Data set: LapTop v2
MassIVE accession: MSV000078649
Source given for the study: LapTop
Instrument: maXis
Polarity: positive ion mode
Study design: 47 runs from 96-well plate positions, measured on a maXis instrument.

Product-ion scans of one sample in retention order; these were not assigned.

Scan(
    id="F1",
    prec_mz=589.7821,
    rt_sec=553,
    mass_to_charge=[107.0885, 158.9660, 197.1617, 216.9105, 225.0333, 227.9512, 241.0163, 250.8894, 275.1656, 276.1550, 277.1439, 277.2234, 305.1839, 317.2038, 320.8600, 347.2043, 347.2561, 443.2289, 557.8406, 573.4521, 580.2102, 585.9194, 586.4774, 587.4149, 587.4660, 587.5469, 587.7886, 587.9061],
    intensity=[363, 408, 572, 400, 390, 381, 363, 472, 363, 445, 418, 481, 472, 381, 400, 427, 363, 372, 363, 363, 481, 363, 663, 681, 754, 999, 372, 735]
)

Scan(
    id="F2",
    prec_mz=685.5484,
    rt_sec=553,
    mass_to_charge=[88.0555, 128.0449, 130.9687, 136.1230, 157.2056, 158.9651, 175.1431, 198.1288, 236.9857, 239.1225, 242.2246, 280.1577, 352.8328, 361.1927, 400.4514, 401.2278, 402.2333, 402.3063, 428.2439, 429.3055, 430.2586, 431.2673, 441.3094, 532.4264, 545.3862, 618.7712, 654.4666, 666.7908, 681.5303, 682.5124, 683.4725, 683.5346, 683.9464],
    intensity=[50, 55, 53, 53, 57, 66, 57, 58, 57, 58, 59, 53, 53, 59, 61, 999, 482, 56, 56, 72, 56, 77, 53, 50, 72, 70, 81, 104, 67, 56, 104, 190, 57]
)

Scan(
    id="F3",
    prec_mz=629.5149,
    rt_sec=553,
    mass_to_charge=[147.1903, 198.7731, 226.9503, 243.2222, 248.1406, 255.1625, 257.0273, 283.2650, 315.1927, 317.1714, 317.6831, 318.1797, 319.2339, 345.2048, 345.2615, 347.2157, 359.2377, 363.2212, 371.2150, 375.2536, 376.2388, 385.1837, 416.3080, 460.7898, 485.3459, 550.0427, 559.3748, 559.4233, 585.4472, 593.3970, 626.4273, 626.5026, 627.3555, 627.4476, 627.4996],
    intensity=[100, 110, 140, 104, 85, 87, 94, 98, 85, 999, 111, 102, 93, 93, 94, 280, 94, 89, 93, 96, 91, 93, 93, 85, 98, 100, 128, 100, 85, 87, 89, 144, 98, 136, 144]
)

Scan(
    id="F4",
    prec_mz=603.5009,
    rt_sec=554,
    mass_to_charge=[125.9340, 129.9863, 158.9653, 191.0225, 197.0945, 197.9721, 222.1369, 226.9523, 256.1355, 260.1708, 265.1306, 265.9605, 265.9958, 266.9704, 277.1924, 297.2013, 317.1729, 319.1836, 321.3346, 327.1198, 335.1858, 345.2357, 347.2181, 348.2152, 363.9151, 369.0925, 371.2427, 433.3288, 441.2713, 468.3247, 537.4442, 557.3798, 559.3063, 580.3629, 601.4268, 601.4801],
    intensity=[118, 157, 129, 98, 101, 186, 90, 94, 116, 85, 98, 514, 103, 85, 105, 94, 96, 223, 98, 107, 111, 94, 999, 212, 92, 94, 87, 98, 92, 105, 94, 96, 105, 87, 170, 227]
)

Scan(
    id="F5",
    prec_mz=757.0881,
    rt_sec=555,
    mass_to_charge=[142.9699, 153.8452, 219.0622, 226.9518, 265.9562, 282.9068, 307.1489, 307.1806, 332.2141, 362.9216, 387.3251, 389.1981, 401.2260, 421.2519, 436.5258, 445.2579, 446.2475, 471.3053, 472.3091, 483.3193, 485.2830, 505.3284, 631.4587, 674.9836, 719.9865, 727.5027, 727.5932, 728.0007, 728.5159, 732.5149, 753.5479, 753.5809, 755.5204],
    intensity=[203, 207, 174, 303, 296, 185, 203, 192, 207, 266, 174, 181, 314, 196, 207, 200, 178, 218, 351, 200, 337, 259, 181, 178, 174, 884, 181, 414, 388, 178, 189, 203, 999]
)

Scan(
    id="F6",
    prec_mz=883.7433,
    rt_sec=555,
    mass_to_charge=[207.1182, 226.9514, 234.1167, 265.9619, 267.9646, 275.2794, 293.1832, 301.8298, 319.9837, 330.1549, 336.2275, 353.2322, 362.9174, 455.3375, 469.9093, 472.8883, 498.8983, 521.3706, 541.4434, 581.4264, 588.5109, 591.3702, 599.4160, 615.9494, 619.3743, 639.4642, 644.8999, 656.1714, 657.4557, 712.4924, 712.8693, 767.5634, 838.3948, 880.6318, 880.6721, 881.6363],
    intensity=[321, 567, 298, 999, 336, 321, 477, 306, 433, 328, 395, 343, 328, 298, 321, 328, 500, 373, 343, 313, 417, 365, 365, 395, 351, 313, 306, 336, 351, 336, 336, 313, 306, 410, 589, 306]
)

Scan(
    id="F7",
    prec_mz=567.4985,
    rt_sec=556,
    mass_to_charge=[87.9847, 90.9754, 129.9898, 156.9440, 157.0861, 158.9647, 159.9711, 185.8878, 190.1112, 197.9750, 217.0774, 226.9500, 227.9571, 233.1687, 271.1646, 326.9438, 353.2029, 360.1770, 362.1875, 362.9070, 369.2227, 373.2687, 376.9583, 401.1961, 423.3080, 429.1912, 435.2236, 448.5320, 463.3976, 465.2316, 467.5205, 499.1865, 499.3820, 521.5712, 564.8887, 565.4770],
    intensity=[135, 145, 148, 151, 141, 255, 185, 104, 135, 145, 111, 999, 168, 145, 172, 104, 141, 148, 114, 114, 121, 114, 128, 178, 111, 178, 128, 121, 111, 155, 128, 114, 114, 151, 104, 151]
)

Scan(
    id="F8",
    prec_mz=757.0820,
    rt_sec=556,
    mass_to_charge=[115.8756, 158.9663, 159.0436, 168.1045, 224.9586, 226.9489, 227.9511, 235.1466, 240.2573, 251.1552, 265.9634, 501.2746, 505.3410, 529.3477, 618.4995, 638.6608, 669.5913, 687.5190, 688.5414, 719.5225, 719.9850, 721.4975, 727.5038, 728.0137, 739.0313, 739.9944, 745.5441, 746.4674, 753.0996, 753.5502, 753.6152, 754.5218, 754.6198, 755.0270, 755.5150, 755.5364],
    intensity=[179, 222, 186, 168, 190, 674, 175, 186, 168, 175, 503, 171, 186, 164, 175, 171, 248, 248, 168, 204, 244, 179, 412, 332, 186, 211, 215, 175, 175, 252, 452, 259, 186, 219, 999, 853]
)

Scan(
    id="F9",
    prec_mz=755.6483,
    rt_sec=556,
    mass_to_charge=[129.9826, 130.0043, 139.0808, 158.9656, 181.9749, 226.9485, 228.1373, 265.9618, 278.1046, 321.1555, 345.0989, 362.9309, 408.3374, 430.9121, 465.2230, 469.2909, 474.2735, 479.5110, 499.3597, 618.9298, 651.5603, 698.5123, 702.7970, 707.5707, 708.5338, 716.0063, 719.8319, 720.0347, 720.5043, 750.8039, 751.4525, 751.5779, 753.0723, 753.5771, 754.0285],
    intensity=[510, 562, 500, 822, 562, 593, 531, 989, 531, 531, 510, 739, 510, 718, 593, 614, 489, 562, 479, 604, 541, 604, 552, 541, 531, 520, 479, 552, 510, 562, 583, 801, 728, 999, 520]
)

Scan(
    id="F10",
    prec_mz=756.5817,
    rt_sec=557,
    mass_to_charge=[158.9661, 167.8678, 188.7952, 223.1375, 226.9543, 227.9516, 240.2332, 266.9315, 294.2544, 375.2509, 379.9109, 411.3714, 472.6696, 487.0970, 541.4363, 565.3109, 589.0487, 692.5773, 703.7374, 711.3809, 712.3811, 713.4243, 723.0277, 727.5192, 727.5280, 728.0018, 731.8397, 743.4895, 752.7446, 753.0379, 753.1342, 753.5579, 753.5751, 754.5267, 754.5758, 754.7649],
    intensity=[599, 297, 371, 325, 999, 497, 320, 331, 320, 302, 297, 314, 302, 320, 360, 320, 302, 308, 354, 428, 348, 314, 337, 354, 519, 548, 320, 320, 320, 742, 302, 696, 633, 708, 605, 388]
)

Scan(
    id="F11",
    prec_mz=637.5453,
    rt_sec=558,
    mass_to_charge=[93.0741, 128.9583, 129.9913, 147.0171, 158.9647, 198.9731, 226.1358, 226.9521, 259.1429, 261.1508, 265.9577, 273.3340, 283.2679, 294.9268, 294.9575, 295.1522, 317.8116, 321.1421, 324.2498, 327.2251, 331.2519, 369.1815, 433.3591, 499.0766, 499.3788, 523.4042, 576.4573, 595.3882, 617.4829, 619.5251, 624.9121, 634.5214, 635.5074, 635.5423, 635.7860, 635.9716],
    intensity=[209, 246, 445, 251, 905, 282, 246, 999, 214, 199, 497, 251, 256, 214, 251, 220, 225, 209, 209, 199, 204, 220, 235, 267, 267, 220, 209, 220, 199, 256, 235, 282, 413, 408, 246, 204]
)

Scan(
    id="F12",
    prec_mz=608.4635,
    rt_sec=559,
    mass_to_charge=[77.0198, 90.9948, 129.9851, 133.0965, 158.9646, 163.1124, 179.0657, 196.0723, 200.9491, 201.0541, 221.9718, 226.9461, 241.0447, 312.2388, 355.0001, 355.2774, 368.1890, 377.2144, 411.3217, 435.2740, 544.6898, 569.4273, 582.7148, 589.3994, 589.7346, 605.4346, 605.4678, 605.5121, 606.4794, 606.5198],
    intensity=[415, 358, 518, 509, 848, 415, 405, 405, 405, 386, 405, 811, 377, 528, 377, 396, 434, 396, 452, 368, 368, 358, 377, 434, 452, 603, 735, 349, 999, 377]
)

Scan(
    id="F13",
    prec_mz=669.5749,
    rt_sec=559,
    mass_to_charge=[120.8388, 129.9885, 147.0075, 147.1185, 198.9870, 226.9512, 231.0577, 259.0983, 259.1687, 283.2647, 284.2643, 304.9832, 307.1576, 311.3006, 359.2164, 385.2404, 387.2112, 388.2431, 389.2370, 401.0978, 402.2336, 416.2892, 417.2879, 558.5327, 601.9424, 605.8861, 624.7534, 665.5549, 666.4601, 666.7859, 667.1317, 667.2798, 667.4676, 667.5421, 667.7935, 667.9529],
    intensity=[199, 187, 247, 199, 195, 370, 191, 247, 195, 334, 191, 191, 247, 398, 199, 350, 259, 247, 267, 231, 247, 227, 199, 223, 227, 199, 231, 211, 287, 522, 999, 223, 760, 338, 354, 203]
)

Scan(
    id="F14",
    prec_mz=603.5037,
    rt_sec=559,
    mass_to_charge=[129.9848, 155.9620, 156.9420, 158.9647, 181.9833, 197.9740, 216.9257, 226.9502, 265.9627, 289.1432, 291.1879, 294.9338, 319.1836, 319.2279, 332.9735, 347.2222, 348.2274, 365.1344, 391.6989, 430.9170, 457.1363, 461.3509, 531.1810, 534.4537, 542.5477, 557.4147, 570.9231, 600.3676, 600.4438, 600.9329, 601.3620, 601.4342, 601.4775, 601.9374],
    intensity=[192, 135, 116, 401, 122, 195, 135, 853, 325, 138, 203, 168, 225, 130, 162, 999, 222, 154, 130, 171, 130, 146, 116, 125, 135, 114, 114, 125, 230, 130, 125, 417, 179, 181]
)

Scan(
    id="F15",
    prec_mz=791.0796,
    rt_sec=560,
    mass_to_charge=[92.8575, 141.1337, 158.9589, 193.0873, 214.9795, 226.9522, 227.9653, 265.9673, 335.1943, 362.9259, 422.8757, 430.8927, 494.3260, 603.5340, 619.4612, 687.4783, 712.2461, 745.1555, 755.5087, 756.5312, 756.8557, 757.0298, 757.5231, 758.0421, 758.5690, 759.0383, 759.1157, 760.5036, 768.0958, 775.2826, 787.5433, 787.5895, 788.1139, 788.4727, 788.5766, 789.5744],
    intensity=[83, 104, 134, 90, 87, 244, 138, 152, 87, 85, 83, 92, 83, 83, 92, 87, 103, 92, 90, 965, 92, 999, 345, 239, 108, 83, 85, 83, 83, 117, 157, 297, 138, 94, 150, 329]
)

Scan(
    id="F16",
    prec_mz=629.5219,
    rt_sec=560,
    mass_to_charge=[96.9447, 105.0713, 139.0824, 141.0887, 147.9952, 184.8891, 211.1333, 225.1082, 226.9485, 229.1240, 265.9932, 302.1384, 315.1689, 317.1738, 318.1776, 318.7197, 338.1055, 342.2353, 345.2082, 346.2215, 347.2183, 348.2282, 350.7251, 357.1649, 375.2379, 387.2599, 435.4478, 467.8139, 509.7997, 518.4070, 560.3711, 601.5125, 603.4356, 626.9218, 627.3749, 627.4570],
    intensity=[43, 59, 45, 45, 48, 66, 45, 44, 67, 42, 44, 43, 47, 999, 136, 50, 43, 49, 64, 45, 117, 48, 49, 43, 57, 49, 52, 46, 52, 45, 47, 47, 43, 47, 43, 65]
)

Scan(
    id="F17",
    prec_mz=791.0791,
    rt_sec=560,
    mass_to_charge=[158.9637, 215.0784, 226.9523, 265.9586, 266.9898, 321.9835, 352.9009, 354.2433, 362.9258, 363.9236, 494.0779, 504.3278, 531.3362, 624.0770, 657.3272, 657.4667, 690.0881, 715.9172, 739.4388, 746.5287, 750.8163, 755.0068, 756.5288, 756.7947, 757.0303, 757.5283, 758.0319, 765.1932, 765.5233, 787.5833, 787.5920, 788.0725, 788.5655, 788.5729, 789.1636, 789.5496],
    intensity=[110, 93, 324, 218, 98, 98, 98, 93, 117, 97, 89, 95, 97, 89, 93, 100, 87, 89, 91, 93, 98, 98, 734, 153, 999, 620, 261, 87, 119, 112, 193, 102, 131, 257, 104, 301]
)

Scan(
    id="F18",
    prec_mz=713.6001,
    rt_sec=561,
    mass_to_charge=[123.0566, 131.0009, 158.9671, 173.0864, 226.9521, 283.2155, 304.9777, 307.1537, 311.1957, 390.0433, 400.2192, 401.9363, 401.9740, 429.2614, 459.2827, 489.3740, 501.3936, 509.9614, 573.4006, 574.4111, 643.4754, 645.4412, 646.4348, 666.8066, 667.1506, 670.1536, 687.1415, 690.1248, 691.4523, 710.0658, 710.4684, 710.5458, 711.0146, 711.4918, 711.5638, 711.7147],
    intensity=[241, 288, 397, 246, 528, 241, 345, 272, 277, 340, 246, 350, 345, 382, 256, 246, 235, 256, 251, 235, 282, 356, 241, 544, 277, 267, 272, 282, 303, 246, 293, 434, 241, 785, 999, 267]
)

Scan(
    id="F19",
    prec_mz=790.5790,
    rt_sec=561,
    mass_to_charge=[129.9990, 163.1552, 198.1207, 226.9524, 243.9405, 265.8664, 362.9316, 430.9201, 490.2172, 533.3381, 540.6722, 609.9395, 636.9186, 680.4642, 702.0018, 739.0108, 740.1681, 741.4888, 756.5251, 757.0297, 757.4481, 757.5273, 758.0297, 758.5423, 765.2198, 768.5022, 772.8188, 775.8180, 778.0019, 786.5775, 787.5857, 788.0692, 788.5201, 788.5777, 789.0743, 790.5801],
    intensity=[51, 51, 51, 69, 93, 53, 79, 52, 51, 80, 60, 56, 57, 53, 55, 61, 65, 66, 999, 822, 66, 362, 173, 75, 95, 57, 51, 57, 55, 62, 103, 55, 128, 137, 106, 73]
)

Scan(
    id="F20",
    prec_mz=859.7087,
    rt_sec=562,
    mass_to_charge=[117.0842, 124.9431, 129.9864, 158.9642, 212.1167, 226.9523, 234.0837, 258.1351, 273.1791, 285.0286, 290.2120, 417.2950, 455.3046, 499.2802, 540.3948, 571.4129, 609.4337, 630.5610, 654.4471, 687.4875, 730.0052, 759.5151, 777.5693, 792.5903, 793.5883, 816.7349, 836.8830, 841.0936, 855.6138, 855.6750, 856.0677, 856.6082, 856.6542, 857.5915, 857.6627, 858.0925],
    intensity=[174, 183, 152, 237, 158, 237, 199, 149, 164, 193, 149, 158, 149, 161, 155, 158, 149, 155, 149, 149, 174, 190, 158, 999, 449, 161, 158, 155, 205, 167, 167, 180, 171, 152, 863, 284]
)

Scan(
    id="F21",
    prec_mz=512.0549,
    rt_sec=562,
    mass_to_charge=[47.9004, 106.9507, 114.9850, 158.9669, 226.9614, 236.9738, 237.0075, 239.9894, 243.9433, 253.1688, 257.7838, 264.9302, 265.9669, 273.0706, 307.9834, 309.9758, 340.2512, 343.2178, 348.2649, 361.7906, 368.8867, 429.9622, 443.2876, 509.2201, 509.2716, 510.2347, 510.4189],
    intensity=[605, 492, 436, 802, 647, 450, 422, 506, 689, 549, 633, 521, 661, 591, 647, 563, 450, 506, 549, 605, 619, 464, 450, 563, 619, 999, 380]
)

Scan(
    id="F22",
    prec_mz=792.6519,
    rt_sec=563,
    mass_to_charge=[103.9873, 185.0439, 191.1379, 226.9523, 360.8713, 376.3134, 389.2610, 401.9369, 414.4353, 469.2846, 469.3492, 485.2950, 498.8750, 503.2818, 507.2869, 510.3102, 513.3051, 577.0379, 661.9710, 662.9264, 670.4502, 677.4608, 729.9393, 755.5582, 755.9501, 756.4448, 756.5277, 757.0243, 757.5306, 758.0446, 758.5425, 763.5306, 764.5035, 789.3903, 789.5801, 790.3068],
    intensity=[112, 119, 88, 161, 84, 135, 82, 138, 91, 88, 82, 81, 100, 81, 86, 98, 86, 86, 86, 84, 82, 82, 81, 88, 95, 91, 976, 999, 913, 193, 93, 98, 86, 91, 344, 100]
)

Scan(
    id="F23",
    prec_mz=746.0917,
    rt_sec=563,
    mass_to_charge=[77.9350, 158.9833, 173.1545, 185.1316, 197.9736, 214.1552, 226.9507, 233.1777, 245.1144, 277.1468, 291.2219, 301.7263, 337.1012, 339.1327, 341.1058, 341.2931, 351.2729, 362.9268, 387.2626, 427.3018, 543.3795, 615.5154, 679.4290, 687.4870, 706.3063, 709.3776, 716.5345, 721.8760, 722.0630, 741.8177, 741.9694, 742.2511, 742.5156, 743.5421, 744.0478, 744.5471],
    intensity=[162, 173, 340, 221, 150, 272, 355, 153, 142, 145, 156, 190, 193, 159, 153, 148, 156, 162, 187, 142, 142, 142, 142, 148, 167, 230, 145, 145, 148, 148, 145, 326, 267, 999, 403, 233]
)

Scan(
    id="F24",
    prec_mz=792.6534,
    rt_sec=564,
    mass_to_charge=[129.0706, 158.9642, 180.1093, 216.9158, 226.9512, 263.1812, 265.1495, 317.9218, 333.9667, 339.1067, 376.3169, 376.9961, 447.2895, 451.2050, 458.8105, 482.3025, 483.3058, 485.2706, 511.3433, 547.3447, 575.3999, 720.0170, 756.5265, 756.7914, 757.0290, 757.5257, 758.0245, 758.2898, 758.5170, 759.0452, 760.5201, 789.5707, 789.9063, 790.0056, 790.5820, 791.0328],
    intensity=[53, 66, 69, 51, 129, 53, 56, 62, 48, 53, 63, 54, 50, 56, 53, 92, 72, 49, 51, 68, 50, 54, 931, 63, 999, 400, 157, 52, 57, 84, 50, 90, 52, 50, 63, 50]
)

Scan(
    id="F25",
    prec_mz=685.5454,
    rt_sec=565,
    mass_to_charge=[113.1455, 129.9827, 158.9648, 199.7974, 226.9542, 254.9906, 265.1107, 287.1231, 294.9800, 327.2272, 379.8897, 380.1766, 401.2298, 401.9404, 402.2327, 403.2407, 431.2717, 474.4633, 577.3477, 616.4425, 623.5826, 666.7958, 667.1273, 672.9696, 681.5787, 682.4095, 682.4742, 683.4275, 683.4861, 683.5407],
    intensity=[96, 119, 145, 100, 123, 94, 96, 96, 98, 100, 96, 100, 999, 131, 145, 137, 104, 104, 96, 94, 96, 281, 160, 123, 107, 107, 107, 225, 321, 334]
)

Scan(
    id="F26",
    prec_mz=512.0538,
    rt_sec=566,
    mass_to_charge=[129.9849, 138.0019, 158.9637, 174.9434, 200.9465, 203.9116, 226.9451, 227.0125, 236.9861, 251.1258, 252.9600, 277.1506, 313.9412, 325.1774, 335.1753, 378.1990, 418.9093, 429.4511, 443.3463, 445.3290, 469.3257, 470.3716, 486.3197, 490.7061, 509.4759, 509.5343, 510.2586],
    intensity=[689, 586, 586, 689, 586, 603, 638, 999, 775, 913, 603, 586, 706, 689, 534, 586, 672, 758, 603, 654, 534, 740, 740, 620, 568, 724, 896]
)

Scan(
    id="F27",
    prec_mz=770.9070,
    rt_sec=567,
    mass_to_charge=[106.1358, 158.9678, 161.0210, 226.7819, 226.9507, 227.9537, 247.2365, 262.2535, 275.1217, 294.9390, 312.8041, 362.9252, 363.9207, 364.0408, 365.1342, 430.9140, 430.9937, 432.9114, 455.4828, 497.0167, 498.9008, 515.3257, 566.8810, 597.4755, 599.8840, 642.7737, 677.6381, 702.4780, 734.9728, 737.0039, 752.5735, 753.6077, 767.5781, 768.1807, 768.5564, 768.6056],
    intensity=[91, 134, 100, 94, 999, 141, 103, 244, 110, 150, 93, 677, 87, 100, 187, 470, 93, 100, 107, 87, 281, 119, 110, 87, 102, 91, 89, 94, 89, 139, 105, 126, 153, 94, 157, 132]
)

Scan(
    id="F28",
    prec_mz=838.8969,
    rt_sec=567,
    mass_to_charge=[158.9631, 185.1382, 226.9516, 230.1548, 232.1351, 294.3501, 294.9400, 362.9292, 401.9455, 414.3278, 430.9150, 431.9298, 469.9314, 498.9021, 566.8782, 566.9009, 566.9085, 566.9531, 581.4146, 634.8771, 702.8367, 702.8843, 756.5052, 757.0405, 770.8406, 788.3436, 804.6017, 807.5544, 817.7299, 822.2227, 823.3408, 835.0505, 835.5695, 835.6341, 836.0852, 836.5752],
    intensity=[205, 103, 999, 103, 97, 97, 261, 748, 111, 107, 705, 107, 115, 229, 395, 99, 318, 105, 158, 170, 109, 172, 229, 286, 109, 111, 101, 99, 120, 122, 107, 118, 122, 115, 154, 223]
)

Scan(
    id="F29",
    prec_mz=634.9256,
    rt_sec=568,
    mass_to_charge=[95.0840, 156.9420, 158.9639, 163.8065, 187.2356, 226.9535, 237.1366, 255.1762, 287.1853, 291.1213, 293.1334, 294.9441, 299.1390, 304.9728, 306.7186, 309.2137, 319.1928, 327.2146, 347.2126, 361.2734, 362.9247, 363.2491, 364.0075, 366.2037, 375.2473, 376.2379, 499.3880, 502.8513, 532.3503, 589.4063, 591.4647, 603.9347, 631.4266, 631.5079, 632.4764, 632.9371],
    intensity=[103, 109, 293, 136, 163, 999, 111, 98, 109, 122, 98, 95, 100, 111, 119, 106, 98, 100, 138, 100, 274, 95, 117, 111, 128, 133, 125, 111, 109, 109, 106, 125, 95, 136, 187, 109]
)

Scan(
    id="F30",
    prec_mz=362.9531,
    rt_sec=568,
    mass_to_charge=[68.0824, 75.9191, 90.9803, 119.0831, 129.9856, 149.0228, 158.9647, 161.0138, 169.1224, 189.0549, 225.2010, 226.9528, 240.9301, 243.1040, 243.1301, 263.1633, 265.8995, 294.1659, 299.2044, 301.1717, 303.1489, 304.2648, 305.2194, 308.0853, 317.2024, 345.2182, 348.1321, 360.1706, 360.2498, 360.3329, 361.1940, 361.2267, 361.2734],
    intensity=[288, 295, 423, 243, 186, 301, 999, 250, 230, 307, 230, 480, 250, 218, 250, 327, 250, 166, 199, 186, 269, 173, 256, 160, 211, 269, 205, 154, 230, 224, 243, 218, 295]
)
